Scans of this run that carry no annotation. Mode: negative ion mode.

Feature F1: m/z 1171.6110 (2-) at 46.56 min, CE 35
425.254, 7% | 507.573, 8% | 643.783, 7% |
795.609, 10% | 796.534, 5% | 853.598, 6% |
925.618, 6% | 982.437, 6% | 1004.590, 8% |
1006.577, 8% | 1041.550, 6% | 1043.016, 30% |
1043.880, 12% | 1063.728, 18% | 1064.703, 11% |
1076.231, 8% | 1090.811, 7% | 1092.850, 11% |
1106.442, 13% | 1107.562, 9% | 1108.743, 22% |
1127.433, 15% | 1128.542, 6% | 1129.809, 7% |
1130.793, 12% | 1137.037, 5% | 1138.812, 10% |
1150.747, 4% | 1153.455, 22% | 1154.610, 94% |
1155.787, 12% | 1157.353, 20% | 1249.578, 6% |
1834.367, 13% | 1981.329, 11% | 1982.336, 100%

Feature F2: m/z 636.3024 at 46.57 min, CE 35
208.199, 4% | 209.130, 4% | 210.011, 4% |
227.047, 5% | 228.165, 2% | 330.209, 4% |
331.249, 3% | 332.275, 2% | 374.241, 69% |
375.240, 100% | 376.258, 33% | 392.274, 41% |
393.265, 68% | 394.361, 22% | 472.209, 6% |
619.353, 13% | 620.407, 8%

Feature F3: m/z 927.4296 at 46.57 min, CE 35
581.510, 3% | 582.490, 3% | 847.484, 15% |
891.392, 5% | 909.400, 100%

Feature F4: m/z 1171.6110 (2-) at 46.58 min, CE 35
384.106, 11% | 472.399, 52% | 494.444, 8% |
560.333, 9% | 584.136, 8% | 615.271, 25% |
684.159, 6% | 756.561, 34% | 796.595, 7% |
829.131, 8% | 928.845, 15% | 959.396, 8% |
964.984, 25% | 981.684, 8% | 984.573, 11% |
992.109, 6% | 1000.809, 35% | 1007.263, 17% |
1043.804, 30% | 1057.394, 13% | 1063.159, 10% |
1064.486, 28% | 1107.488, 36% | 1109.488, 8% |
1110.827, 12% | 1137.383, 72% | 1145.318, 10% |
1154.515, 81% | 1155.677, 100% | 1157.825, 51% |
1721.870, 44% | 1879.206, 17% | 1939.626, 13% |
1971.287, 71% | 1973.780, 7% | 1991.315, 14%

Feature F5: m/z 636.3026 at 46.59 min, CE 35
208.093, 3% | 209.084, 5% | 210.148, 3% |
227.128, 6% | 228.142, 2% | 330.343, 3% |
331.380, 4% | 374.291, 70% | 375.250, 100% |
376.199, 19% | 392.247, 52% | 393.266, 74% |
394.317, 12% | 472.227, 3% | 490.331, 3% |
619.340, 13% | 620.428, 3%

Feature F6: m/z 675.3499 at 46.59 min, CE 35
225.126, 3% | 243.088, 4% | 272.254, 2% |
316.210, 2% | 333.309, 3% | 334.250, 12% |
358.302, 3% | 516.382, 4% | 542.399, 54% |
560.360, 100% | 595.283, 7% | 656.780, 8% |
657.473, 19%

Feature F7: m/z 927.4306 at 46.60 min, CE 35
847.449, 18% | 891.504, 3% | 909.378, 100%

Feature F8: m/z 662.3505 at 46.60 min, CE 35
227.185, 3% | 324.229, 13% | 360.291, 2% |
437.315, 13% | 516.727, 4% | 517.359, 42% |
534.378, 100% | 535.394, 4% | 551.502, 2% |
644.417, 7% | 645.472, 6%

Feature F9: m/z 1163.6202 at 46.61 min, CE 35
693.500, 6% | 773.627, 8% | 790.490, 19% |
807.627, 4% | 876.479, 3% | 900.519, 2% |
901.442, 4% | 918.514, 100% | 936.476, 10% |
1016.505, 3% | 1121.600, 9% | 1128.517, 3% |
1145.541, 11% | 1146.642, 16%

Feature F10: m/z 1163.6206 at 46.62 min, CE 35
693.622, 5% | 773.432, 8% | 790.521, 17% |
807.588, 4% | 876.486, 4% | 901.577, 4% |
918.528, 100% | 936.586, 11% | 998.563, 3% |
1016.498, 3% | 1121.641, 8% | 1128.603, 3% |
1145.569, 13% | 1146.675, 15%

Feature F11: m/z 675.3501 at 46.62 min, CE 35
225.175, 4% | 243.174, 5% | 272.294, 2% |
314.237, 2% | 334.344, 12% | 358.206, 3% |
516.376, 4% | 542.447, 60% | 560.363, 100% |
595.408, 5% | 656.385, 3% | 657.373, 16%

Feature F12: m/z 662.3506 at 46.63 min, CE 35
227.116, 3% | 324.330, 14% | 360.371, 2% |
437.326, 12% | 516.724, 5% | 517.361, 38% |
534.409, 100% | 535.502, 2% | 551.559, 2% |
644.444, 8% | 645.346, 5%

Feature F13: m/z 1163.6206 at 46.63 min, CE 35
693.463, 5% | 773.439, 8% | 774.466, 3% |
790.499, 15% | 791.565, 7% | 807.532, 4% |
876.540, 3% | 900.531, 2% | 901.515, 4% |
918.530, 100% | 919.536, 41% | 936.521, 11% |
937.617, 6% | 998.503, 2% | 1016.541, 4% |
1121.628, 9% | 1122.607, 5% | 1128.665, 4% |
1145.562, 10% | 1146.581, 23% | 1147.551, 8%

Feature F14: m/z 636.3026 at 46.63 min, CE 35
208.120, 3% | 209.145, 5% | 210.152, 2% |
227.124, 6% | 330.344, 4% | 331.348, 5% |
374.266, 73% | 375.254, 100% | 376.372, 16% |
392.295, 52% | 393.292, 70% | 394.323, 11% |
472.253, 3% | 619.370, 11% | 620.375, 4%

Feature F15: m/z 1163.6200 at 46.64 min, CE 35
693.521, 5% | 773.584, 10% | 790.543, 16% |
807.624, 3% | 876.517, 4% | 900.456, 3% |
901.508, 5% | 918.504, 100% | 936.636, 11% |
998.478, 3% | 1016.527, 3% | 1121.679, 10% |
1128.604, 3% | 1145.564, 12% | 1146.539, 19%

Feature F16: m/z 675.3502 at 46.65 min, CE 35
225.150, 3% | 243.088, 4% | 272.232, 2% |
308.284, 2% | 314.294, 3% | 334.102, 17% |
358.341, 4% | 516.306, 3% | 542.404, 52% |
560.359, 100% | 595.430, 3% | 631.545, 3% |
657.338, 11%

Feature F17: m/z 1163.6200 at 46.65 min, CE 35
693.503, 5% | 773.476, 6% | 774.562, 3% |
790.495, 17% | 791.606, 7% | 807.538, 3% |
876.532, 3% | 901.526, 4% | 918.521, 100% |
919.522, 42% | 936.573, 10% | 937.587, 5% |
1016.528, 3% | 1121.612, 9% | 1122.572, 4% |
1128.563, 3% | 1145.495, 10% | 1146.564, 24% |
1147.668, 8%

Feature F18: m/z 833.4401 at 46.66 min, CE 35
354.280, 2% | 369.306, 2% | 478.368, 11% |
482.337, 100% | 595.414, 5% | 658.504, 9% |
702.409, 7% | 771.564, 2% | 815.512, 38%

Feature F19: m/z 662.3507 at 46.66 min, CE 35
227.191, 3% | 324.196, 14% | 360.273, 3% |
437.364, 13% | 517.277, 42% | 534.352, 100% |
535.396, 2% | 644.390, 7% | 645.365, 6%

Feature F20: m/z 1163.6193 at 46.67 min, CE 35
693.488, 6% | 773.602, 7% | 774.636, 2% |
790.527, 16% | 791.483, 5% | 807.542, 3% |
876.567, 3% | 901.491, 5% | 918.540, 100% |
919.512, 42% | 936.537, 12% | 937.569, 4% |
998.497, 2% | 1016.485, 3% | 1121.573, 8% |
1122.661, 3% | 1128.598, 3% | 1145.559, 11% |
1146.612, 20% | 1147.630, 10%

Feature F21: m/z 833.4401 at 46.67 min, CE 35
354.299, 3% | 478.444, 12% | 482.394, 100% |
595.368, 6% | 658.439, 10% | 702.382, 7% |
771.506, 3% | 793.186, 2% | 815.409, 31%

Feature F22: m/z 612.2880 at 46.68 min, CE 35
197.202, 6% | 223.149, 2% | 239.094, 13% |
241.137, 36% | 259.210, 5% | 308.299, 6% |
309.335, 3% | 352.195, 62% | 370.264, 100% |
421.185, 2% | 465.340, 4% | 550.240, 5% |
568.032, 3% | 576.396, 6% | 594.363, 65%

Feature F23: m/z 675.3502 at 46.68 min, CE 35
225.239, 3% | 243.154, 4% | 314.273, 3% |
333.287, 3% | 334.250, 16% | 335.379, 3% |
358.241, 4% | 516.482, 4% | 542.406, 45% |
543.362, 17% | 560.368, 100% | 561.348, 32% |
657.210, 6% | 658.293, 2%

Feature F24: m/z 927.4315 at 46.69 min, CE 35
847.533, 15% | 891.404, 2% | 909.504, 100%

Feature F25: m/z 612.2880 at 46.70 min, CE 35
197.249, 2% | 223.134, 5% | 239.084, 10% |
241.120, 30% | 257.117, 3% | 259.274, 4% |
308.297, 4% | 352.175, 59% | 370.194, 100% |
421.441, 3% | 465.282, 6% | 483.453, 4% |
550.364, 3% | 576.446, 6% | 594.390, 65%

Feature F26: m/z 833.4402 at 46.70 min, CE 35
354.389, 3% | 478.421, 10% | 482.365, 100% |
595.418, 5% | 658.503, 9% | 702.397, 6% |
771.503, 3% | 793.271, 3% | 815.421, 33%

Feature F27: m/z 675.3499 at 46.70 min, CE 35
225.132, 4% | 243.136, 5% | 268.304, 2% |
272.261, 2% | 314.342, 2% | 333.276, 2% |
334.278, 16% | 335.370, 2% | 358.210, 4% |
516.399, 4% | 542.395, 50% | 543.418, 18% |
560.357, 100% | 561.358, 31% | 631.405, 2% |
657.330, 6%

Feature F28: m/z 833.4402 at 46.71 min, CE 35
478.306, 9% | 479.355, 3% | 482.336, 100% |
483.377, 23% | 595.363, 7% | 613.524, 2% |
658.422, 8% | 659.517, 3% | 702.379, 6% |
703.399, 3% | 772.489, 2% | 793.344, 2% |
815.470, 30% | 816.503, 13%

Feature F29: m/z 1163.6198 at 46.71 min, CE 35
694.479, 5% | 773.461, 3% | 774.490, 6% |
790.663, 7% | 791.513, 13% | 792.612, 4% |
808.535, 3% | 877.560, 2% | 902.470, 5% |
918.557, 25% | 919.542, 100% | 920.526, 24% |
936.497, 2% | 937.547, 11% | 938.566, 3% |
1017.600, 4% | 1034.478, 2% | 1122.505, 11% |
1123.744, 3% | 1129.626, 3% | 1146.581, 13% |
1147.603, 24% | 1148.587, 5%

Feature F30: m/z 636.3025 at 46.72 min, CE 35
208.088, 3% | 209.065, 3% | 227.136, 4% |
330.297, 4% | 374.205, 100% | 392.221, 71% |
489.418, 3% | 618.512, 9%

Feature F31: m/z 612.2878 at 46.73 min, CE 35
223.251, 3% | 239.141, 10% | 241.187, 30% |
259.074, 3% | 308.201, 6% | 352.152, 61% |
354.235, 2% | 370.288, 100% | 421.311, 3% |
463.203, 3% | 465.308, 5% | 483.466, 3% |
550.499, 2% | 576.413, 9% | 594.383, 75%

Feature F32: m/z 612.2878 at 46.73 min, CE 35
197.150, 3% | 223.172, 3% | 239.127, 10% |
241.200, 24% | 242.169, 4% | 259.068, 2% |
308.248, 3% | 352.144, 55% | 353.226, 9% |
370.172, 100% | 371.188, 13% | 421.297, 2% |
465.278, 5% | 466.208, 2% | 483.327, 4% |
576.321, 5% | 594.280, 64% | 595.256, 18%

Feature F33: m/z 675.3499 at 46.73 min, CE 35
225.173, 4% | 243.083, 5% | 268.258, 2% |
272.287, 2% | 314.321, 3% | 333.342, 2% |
334.319, 15% | 358.321, 4% | 516.374, 4% |
542.386, 46% | 543.415, 16% | 560.366, 100% |
561.375, 27% | 631.471, 2% | 657.325, 6% |
658.390, 2%

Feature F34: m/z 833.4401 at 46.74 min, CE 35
354.291, 3% | 371.321, 2% | 478.337, 9% |
479.345, 3% | 482.389, 100% | 483.429, 19% |
595.482, 6% | 658.510, 9% | 659.484, 3% |
702.342, 7% | 793.735, 6% | 815.439, 28% |
816.512, 11%

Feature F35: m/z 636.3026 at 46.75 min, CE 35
208.163, 3% | 209.092, 3% | 227.160, 3% |
330.312, 4% | 374.228, 100% | 392.286, 71% |
471.330, 3% | 489.328, 3% | 618.413, 6%

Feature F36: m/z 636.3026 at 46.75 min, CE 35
208.221, 3% | 209.152, 3% | 227.126, 4% |
330.322, 4% | 374.268, 100% | 375.264, 16% |
392.249, 75% | 393.218, 14% | 471.249, 3% |
618.372, 8% | 619.367, 3%

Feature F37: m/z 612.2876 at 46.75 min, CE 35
197.075, 3% | 223.139, 4% | 239.101, 12% |
240.297, 3% | 241.207, 25% | 242.218, 2% |
259.176, 3% | 308.283, 4% | 352.186, 66% |
353.183, 5% | 370.216, 100% | 371.180, 13% |
421.328, 2% | 465.322, 6% | 483.315, 4% |
576.462, 6% | 594.284, 69% | 595.407, 13%

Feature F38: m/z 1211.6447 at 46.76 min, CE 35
477.451, 5% | 607.346, 9% | 618.460, 2% |
721.416, 18% | 772.529, 3% | 836.579, 10% |
867.530, 4% | 869.481, 3% | 982.469, 12% |
990.696, 15% | 1078.652, 10% | 1096.537, 100% |
1193.514, 46%

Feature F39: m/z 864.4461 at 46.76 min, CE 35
278.883, 2% | 337.329, 3% | 340.263, 83% |
358.257, 7% | 377.138, 2% | 378.291, 5% |
394.351, 3% | 451.386, 2% | 461.326, 3% |
462.285, 12% | 469.470, 5% | 477.273, 4% |
504.258, 6% | 505.285, 45% | 521.716, 3% |
522.343, 31% | 523.448, 9% | 565.401, 6% |
583.469, 100% | 618.430, 4% | 651.521, 4% |
689.413, 22% | 696.423, 9% | 703.575, 2% |
733.375, 46% | 802.483, 15% | 820.542, 3% |
829.470, 5% | 845.804, 6% | 846.463, 39% |
847.612, 18%

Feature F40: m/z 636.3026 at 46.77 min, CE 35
208.107, 3% | 209.078, 4% | 227.152, 4% |
330.275, 4% | 374.304, 100% | 392.309, 72% |
471.237, 3% | 489.492, 3% | 618.339, 9%

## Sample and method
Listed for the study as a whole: food metagenome, blank sample
Mass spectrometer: LTQ-FT (Thermo Fisher Scientific)
This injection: food: Cheeses (processed); organism: food metagenome
Dataset: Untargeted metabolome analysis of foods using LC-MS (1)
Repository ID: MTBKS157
